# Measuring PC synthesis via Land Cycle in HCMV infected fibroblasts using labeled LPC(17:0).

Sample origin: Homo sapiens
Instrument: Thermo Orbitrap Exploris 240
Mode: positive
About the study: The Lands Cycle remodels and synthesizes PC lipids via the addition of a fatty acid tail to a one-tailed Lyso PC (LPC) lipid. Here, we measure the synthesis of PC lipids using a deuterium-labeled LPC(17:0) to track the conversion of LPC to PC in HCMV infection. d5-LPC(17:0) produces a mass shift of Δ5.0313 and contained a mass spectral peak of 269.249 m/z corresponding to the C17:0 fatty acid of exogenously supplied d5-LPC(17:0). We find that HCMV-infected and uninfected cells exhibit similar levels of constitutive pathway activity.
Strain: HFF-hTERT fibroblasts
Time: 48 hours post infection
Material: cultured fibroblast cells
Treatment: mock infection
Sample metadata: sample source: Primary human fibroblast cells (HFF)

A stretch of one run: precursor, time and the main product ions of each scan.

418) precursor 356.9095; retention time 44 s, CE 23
major | 73.047,91.057,100.112,287.006
moderate | 165.817

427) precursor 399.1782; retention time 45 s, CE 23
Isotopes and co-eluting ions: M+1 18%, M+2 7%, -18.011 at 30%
major | 399.178
minor | 126.055,127.065,264.963

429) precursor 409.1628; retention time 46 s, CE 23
major | 409.162
moderate | 69.909,121.125,135.959,185.859,318.792

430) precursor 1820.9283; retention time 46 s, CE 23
major | 152.533,155.123,411.424,463.216,583.549,846.051

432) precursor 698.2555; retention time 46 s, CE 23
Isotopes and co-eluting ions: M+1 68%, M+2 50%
major | 192.041,221.085,239.095,266.066,295.103,299.062,369.123
moderate | 121.093

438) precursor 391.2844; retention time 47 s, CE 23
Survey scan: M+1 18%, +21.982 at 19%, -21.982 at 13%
major | 102.881,118.031,329.932,339.849

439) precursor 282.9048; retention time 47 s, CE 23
major | 108.963,139.113,173.202,276.749

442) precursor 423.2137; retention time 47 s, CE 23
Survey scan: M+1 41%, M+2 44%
major | 423.214
minor | 89.107,108.096,120.928

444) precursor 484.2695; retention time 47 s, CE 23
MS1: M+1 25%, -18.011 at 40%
major | 149.115,164.093,231.049,264.128,484.275

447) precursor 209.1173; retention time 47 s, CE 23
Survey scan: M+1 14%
major | 135.081,209.117

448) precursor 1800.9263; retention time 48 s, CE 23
major | 152.172,170.475,200.514,221.552,224.377,263.940,399.303,846.031,1360.056,1568.580

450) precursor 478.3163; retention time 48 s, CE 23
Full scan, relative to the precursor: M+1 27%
major | 62.712,65.434,73.855,82.158,82.758,127.733,154.087,166.162,444.255

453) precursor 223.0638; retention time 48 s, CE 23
major | 223.064
moderate | 66.067,94.011,95.044,190.801

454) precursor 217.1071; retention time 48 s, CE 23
major | 217.107
moderate | 62.918,63.041,155.070,212.083

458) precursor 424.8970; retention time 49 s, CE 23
major | 203.085
moderate | 83.998,264.910,291.265

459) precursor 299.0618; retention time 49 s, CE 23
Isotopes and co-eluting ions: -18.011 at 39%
major | 225.127,299.063
moderate | 87.084

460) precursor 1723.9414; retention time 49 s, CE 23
major | 160.630,253.087,456.187,582.430,1038.990,1083.919,1115.024

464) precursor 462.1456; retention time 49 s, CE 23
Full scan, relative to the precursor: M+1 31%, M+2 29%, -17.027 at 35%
major | 59.940,85.938,109.078,128.846,173.874,216.939

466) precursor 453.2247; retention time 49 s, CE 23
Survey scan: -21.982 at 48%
major | 297.048,453.225
moderate | 118.058,284.963,371.371

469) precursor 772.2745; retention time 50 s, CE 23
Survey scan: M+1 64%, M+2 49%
major | 107.967,146.971,324.303,387.095,514.221,528.586,594.201

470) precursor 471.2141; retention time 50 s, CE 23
major | 471.214
moderate | 102.026,113.979,211.002,442.159

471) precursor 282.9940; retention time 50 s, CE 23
major | 72.039,99.131,123.936,164.870

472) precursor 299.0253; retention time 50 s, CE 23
major | 51.026,59.018,88.863,108.903,178.984,191.962,225.127,235.296

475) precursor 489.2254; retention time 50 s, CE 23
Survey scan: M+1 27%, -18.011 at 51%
major | 489.225
minor | 56.029,79.050,281.236,295.350

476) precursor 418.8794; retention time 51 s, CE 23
major | 52.037,52.989,54.260,54.275,65.876,67.693,79.821,111.826,168.270,209.488,236.698,243.647

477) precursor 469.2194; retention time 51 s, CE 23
major | 469.220
moderate | 68.456,93.435,127.832,136.224

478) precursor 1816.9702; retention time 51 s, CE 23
major | 186.493,214.002,223.101,291.351,391.721,447.026,1404.568

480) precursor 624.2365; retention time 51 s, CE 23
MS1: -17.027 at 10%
major | 152.956,158.838,239.095,428.859,518.329

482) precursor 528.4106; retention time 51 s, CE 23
major | 61.925,62.006,90.975,92.858,104.982,163.053,178.100,205.013,264.154,330.925

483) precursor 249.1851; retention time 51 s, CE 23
major | 58.394,88.978,168.714,249.184
moderate | 81.283,102.642,113.794,138.263,141.544

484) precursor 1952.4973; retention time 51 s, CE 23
major | 200.212,243.425,351.474,387.015,480.659,757.488,824.732,908.851,1556.628

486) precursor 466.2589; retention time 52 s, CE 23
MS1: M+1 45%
major | 78.896,124.004,125.138,222.096,386.962,441.852

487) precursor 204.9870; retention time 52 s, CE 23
major | 204.987
moderate | 88.978

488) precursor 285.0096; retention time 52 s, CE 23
major | 84.065,120.990,171.821,177.159,252.293

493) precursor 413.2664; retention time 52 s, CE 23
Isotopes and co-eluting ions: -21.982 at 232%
major | 413.266
moderate | 224.009,314.055,340.209,360.013

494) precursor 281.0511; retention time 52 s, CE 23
major | 281.051
moderate | 56.026,78.077,86.864,170.036,189.937

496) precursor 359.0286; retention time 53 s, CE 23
major | 112.083,154.140,166.096,168.811,235.086,243.729,328.852

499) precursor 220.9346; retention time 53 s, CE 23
major | 90.977
moderate | 50.760,71.792,117.558,123.202,129.296,129.577,135.631,165.055

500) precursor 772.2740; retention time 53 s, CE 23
major | 82.168,84.839,163.180,273.984,358.353

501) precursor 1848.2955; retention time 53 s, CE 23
major | 228.271,235.902,281.221,304.806,308.076,315.211,367.205,479.881,486.931,644.470,668.178,674.747,797.847,1013.422,1373.495

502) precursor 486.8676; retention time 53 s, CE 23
major | 53.034,100.928,121.098,163.188,313.071,363.752,424.267

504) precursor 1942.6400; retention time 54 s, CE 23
major | 175.072,183.537,187.305,190.729,211.290,228.938,284.535,293.214,351.173,365.411,384.622,432.988,507.140,611.375,662.771,706.181,1571.485,1879.798

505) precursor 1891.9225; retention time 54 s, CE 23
major | 161.169,176.294,213.505,228.942,361.587,368.967,573.620,705.935,910.759,1118.495

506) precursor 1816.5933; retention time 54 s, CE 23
major | 202.089,215.720,255.224,269.562,426.358,1499.710,1623.488,1813.934

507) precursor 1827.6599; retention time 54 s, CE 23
major | 152.624,175.647,267.027,345.525,350.049,395.125,623.622

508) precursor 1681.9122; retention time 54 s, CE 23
major | 164.526,166.765,187.288,348.498,360.134,378.076,505.177,593.336,701.889,858.780,925.384

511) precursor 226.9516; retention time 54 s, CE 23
major | 63.680,64.692,66.173,102.672,107.950,140.203,151.670,157.440,220.201

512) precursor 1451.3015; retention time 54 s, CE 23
major | 347.776,369.199,445.516,571.778,661.297,830.141,1182.617,1192.452

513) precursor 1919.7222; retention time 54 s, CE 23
major | 181.234,246.284,572.353,1447.576

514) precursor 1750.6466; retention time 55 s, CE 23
major | 334.101,355.798,376.380,859.607,1034.143

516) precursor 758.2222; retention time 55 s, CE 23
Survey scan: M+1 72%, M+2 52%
major | 299.062,355.070,429.089,503.107
moderate | 149.045,221.084,225.043,239.095,281.051,341.018,359.029,415.036
minor | 80.948,123.867,167.056,184.028,295.104,369.124,454.355,618.535

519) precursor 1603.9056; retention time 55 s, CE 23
major | 169.105,172.358,223.899,332.454,334.723,360.066,452.051,578.019,628.546

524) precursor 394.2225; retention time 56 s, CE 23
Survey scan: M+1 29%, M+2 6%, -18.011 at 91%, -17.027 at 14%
major | 62.082,91.920,126.062,128.906,361.809

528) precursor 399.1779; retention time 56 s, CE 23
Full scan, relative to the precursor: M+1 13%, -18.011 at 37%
major | 399.178
minor | 65.059,94.015,115.995

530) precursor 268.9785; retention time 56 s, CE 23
major | 53.136,55.368,66.130,83.006,112.483,120.708,197.866,219.949

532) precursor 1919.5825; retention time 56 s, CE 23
major | 150.953,163.000,165.177,168.696,228.474,233.767,265.760,276.981,299.135,303.506,378.683,543.853,778.794,847.973,1209.740

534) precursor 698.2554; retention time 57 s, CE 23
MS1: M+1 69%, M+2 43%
major | 80.948,88.978,117.069,180.233,202.913,221.084,231.005,239.095,295.103,369.122
moderate | 96.993,104.030,202.927

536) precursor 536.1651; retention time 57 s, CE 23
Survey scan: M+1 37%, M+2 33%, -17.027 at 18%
major | 299.062,503.105
moderate | 84.907,143.057,149.045,230.097,281.052

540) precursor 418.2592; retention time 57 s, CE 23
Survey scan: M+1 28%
major | 64.946,92.104,113.148,127.923,169.881,172.099

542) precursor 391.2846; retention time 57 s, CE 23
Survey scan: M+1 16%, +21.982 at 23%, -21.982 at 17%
major | 54.614,58.422,59.489,60.724,61.112,89.792,97.686,98.405,131.725,167.660,187.848,193.120,312.410,380.541,383.461

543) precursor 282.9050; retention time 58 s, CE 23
major | 196.103,234.292,255.831

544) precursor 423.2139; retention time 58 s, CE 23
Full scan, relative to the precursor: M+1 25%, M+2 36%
major | 423.214
moderate | 90.123
minor | 55.202,56.220,62.550,63.611,65.656,65.812,79.736,82.580,85.233,85.272,91.193,97.797,124.182,331.728

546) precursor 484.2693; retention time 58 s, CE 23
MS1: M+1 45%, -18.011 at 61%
major | 63.949,69.918,360.841,416.205,484.275
